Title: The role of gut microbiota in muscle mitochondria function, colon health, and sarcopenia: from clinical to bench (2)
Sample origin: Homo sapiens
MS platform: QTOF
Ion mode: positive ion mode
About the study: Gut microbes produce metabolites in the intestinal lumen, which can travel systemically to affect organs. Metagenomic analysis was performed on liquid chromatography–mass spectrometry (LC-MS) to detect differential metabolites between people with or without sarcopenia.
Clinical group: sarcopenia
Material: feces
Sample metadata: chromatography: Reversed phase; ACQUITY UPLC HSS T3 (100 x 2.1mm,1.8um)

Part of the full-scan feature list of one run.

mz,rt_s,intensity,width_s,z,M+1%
623.3,467,8.7e2,4,1,49
647.3,467,7.3e2,3,-,-
427.2,467,1.8e3,2,1,24
884.5,467,1.4e3,2,1,56
496.2,467,6.9e2,3,-,-
473.4,467,6.1e2,3,-,-
471.3,467,3.0e2,4,-,-
431.3,468,3.9e2,3,-,-
415.3,468,3.8e2,5,-,-
271.1,469,4.8e2,3,-,-
302.3,470,1.4e3,17,1,23
337.2,470,1.1e3,5,-,-
251.2,470,7.4e2,19,-,-
339.0,470,5.7e2,11,-,-
716.3,471,7.7e2,8,1,39
295.2,471,6.4e2,31,-,-
429.2,471,4.7e2,2,-,-
351.2,471,6.0e2,10,-,-
241.0,471,3.2e2,9,-,-
481.2,472,1.0e3,3,-,-
328.2,473,5.0e2,34,-,-
304.3,473,7.0e2,3,-,-
335.2,473,6.0e2,24,-,-
346.3,473,5.0e2,34,-,-
181.0,474,1.4e3,35,-,-
517.4,474,4.2e2,2,-,-
351.2,474,7.0e2,21,-,-
130.2,474,4.4e2,72,-,-
464.3,474,3.0e2,2,-,-
517.3,475,6.6e2,11,-,-
158.0,475,5.7e2,32,-,-
513.4,475,4.6e2,2,-,-
389.1,476,1.6e3,4,-,-
209.2,476,1.4e3,3,-,-
159.0,476,3.7e2,9,-,-
418.2,477,1.2e3,3,1,31
453.2,477,8.2e2,3,-,-
119.1,477,9.1e2,4,-,-
349.2,477,4.3e2,19,-,-
471.3,477,3.2e2,2,-,-
714.3,478,8.6e2,17,1,45
592.3,478,4.1e2,7,-,-
593.3,479,5.4e2,7,-,-
469.3,479,5.5e2,3,-,-
299.3,479,4.2e2,6,-,-
332.3,479,3.9e2,26,-,-
462.3,480,1.2e3,6,1,32
385.2,480,3.2e2,2,-,-
159.0,480,2.6e2,7,-,-
452.3,481,2.6e2,2,-,-
543.3,481,4.9e2,4,-,-
415.3,481,4.2e2,3,-,-
442.4,481,4.0e2,2,-,-
89.1,482,2.5e2,3,-,-
281.2,483,1.2e3,20,-,-
386.3,484,3.9e2,5,-,-
570.5,484,2.9e2,5,-,-
205.1,485,8.6e2,35,-,-
321.2,485,6.7e2,28,-,-
300.3,485,4.4e2,7,-,-
457.3,486,1.2e3,3,-,-
432.2,486,7.9e2,5,-,-
263.0,486,6.8e2,9,-,-
163.1,486,5.8e2,33,-,-
453.2,486,5.5e2,3,-,-
119.1,486,4.3e2,5,-,-
81.0,486,3.3e2,12,-,-
159.0,487,4.0e2,4,-,-
207.2,487,2.4e2,4,-,-
281.2,487,1.1e3,11,-,-
311.2,488,4.8e2,34,-,-
716.3,488,1.3e3,3,1,40
718.3,488,4.8e2,4,-,-
546.3,488,3.8e2,9,-,-
593.3,489,7.9e2,4,-,-
879.5,489,6.3e2,2,-,-
484.2,489,5.8e2,3,-,-
341.4,489,5.8e2,3,-,-
299.3,489,5.2e2,4,-,-
591.3,489,1.4e3,5,1,45
478.2,489,6.5e2,3,-,-
541.2,489,4.6e2,3,-,-
529.9,490,5.0e2,35,-,-
247.2,490,3.9e2,12,-,-
314.3,490,7.4e2,24,-,-
459.3,490,3.8e2,5,-,-
297.2,491,1.3e3,18,-,-
549.3,491,1.1e3,3,1,35
282.3,491,2.7e2,6,-,-
487.3,492,1.4e3,3,1,28
419.1,493,7.2e2,8,-,-
105.0,493,7.9e2,27,-,-
143.0,493,7.6e2,5,-,-
319.2,494,1.1e3,22,1,28
279.2,494,7.6e2,19,-,-
337.2,494,5.5e2,17,-,-
108.0,494,4.4e2,32,-,-
418.4,495,4.8e2,3,-,-
718.3,495,4.7e2,4,-,-
717.3,495,4.6e2,5,-,-
516.2,496,5.4e2,4,-,-
929.5,497,8.8e2,4,1,59
945.5,498,3.0e2,3,-,-
410.3,498,1.4e3,5,1,28
339.3,498,8.6e2,4,-,-
490.3,498,4.1e2,5,-,-
436.3,498,3.5e2,7,-,-
783.6,500,1.5e3,3,1,52
373.3,501,1.5e3,3,-,-
355.3,501,7.0e2,3,-,-
461.3,501,1.5e3,3,-,-
476.3,501,1.5e3,3,1,42
455.3,501,7.8e2,3,-,-
803.5,501,7.3e2,2,-,-
828.6,501,6.5e2,2,1,78
830.6,501,5.4e2,2,1,68
897.7,502,1.3e3,2,1,83
850.6,502,6.8e2,2,-,-
289.2,502,4.8e2,5,-,-
589.3,503,4.6e2,16,-,-
592.3,503,3.1e2,12,-,-
441.3,504,6.5e2,28,-,-
295.2,504,5.2e2,33,-,-
293.2,504,4.4e2,37,-,-
311.2,504,4.2e2,12,-,-
597.3,505,4.2e2,2,-,-
346.3,505,3.6e2,22,-,-
291.2,505,3.2e2,5,-,-
247.2,505,3.2e2,13,-,-
81.0,505,3.1e2,3,-,-
417.3,505,3.3e2,2,-,-
269.2,505,3.2e2,6,-,-
101.9,506,1.0e3,41,-,-
339.0,506,3.3e2,3,-,-
450.4,506,4.8e2,6,-,-
466.4,506,3.9e2,2,-,-
517.3,507,7.6e2,15,-,-
374.4,507,6.4e2,7,-,-
459.3,507,5.4e2,32,-,-
333.2,507,4.8e2,58,-,-
529.4,508,1.0e3,3,-,-
207.2,508,2.6e2,3,-,-
297.2,509,1.7e3,37,-,-
424.3,509,4.7e2,2,-,-
448.3,509,3.6e2,13,-,-
356.4,509,1.2e3,5,1,28
918.7,509,1.0e3,2,1,60
454.3,509,8.7e2,4,-,-
473.3,509,7.2e2,4,1,39
397.3,510,4.0e2,3,-,-
392.3,510,9.6e2,3,-,-
257.0,510,8.9e2,19,-,-
414.2,510,4.0e2,2,-,-
314.3,511,8.9e2,36,-,-
457.3,511,5.3e2,21,-,-
124.0,511,7.7e2,44,-,-
437.2,511,6.6e2,3,-,-
415.2,512,1.2e3,3,-,-
536.3,512,7.5e2,5,1,37
309.2,512,3.0e2,13,-,-
140.0,512,1.5e3,45,-,-
263.0,512,5.4e2,50,-,-
159.0,512,2.4e2,3,-,-
319.2,513,1.4e3,61,-,-
281.2,513,9.6e2,18,-,-
332.3,513,4.5e2,47,-,-
328.2,513,3.5e2,24,-,-
515.3,514,6.9e2,13,-,-
143.0,514,5.1e2,48,-,-
291.2,514,3.3e2,13,-,-
496.3,514,5.9e2,4,-,-
351.2,514,4.4e2,21,-,-
280.3,514,3.0e2,3,-,-
337.2,515,8.0e2,36,-,-
298.2,515,3.9e2,16,-,-
475.3,515,6.1e2,19,-,-
541.3,515,3.6e2,2,-,-
417.3,516,3.4e2,4,-,-
159.0,517,2.9e2,4,-,-
181.0,517,1.2e3,50,-,-
339.0,517,3.8e2,9,-,-
81.0,517,3.4e2,9,-,-
245.2,518,1.0e3,4,-,-
163.1,518,5.7e2,80,-,-
320.2,518,2.7e2,7,-,-
444.4,519,5.6e2,21,-,-
445.3,519,5.1e2,2,-,-
321.2,519,4.9e2,56,-,-
298.2,519,3.1e2,8,-,-
526.4,519,2.3e2,4,-,-
207.2,520,2.3e2,4,-,-
492.2,521,3.7e2,2,-,-
311.2,521,3.6e2,9,-,-
589.3,521,6.3e2,10,1,41
593.3,522,3.9e2,10,-,-
592.3,522,3.8e2,7,-,-
498.3,522,3.6e2,2,-,-
601.4,524,5.2e2,44,-,-
472.3,524,1.6e3,2,-,-
400.3,525,6.3e2,5,-,-
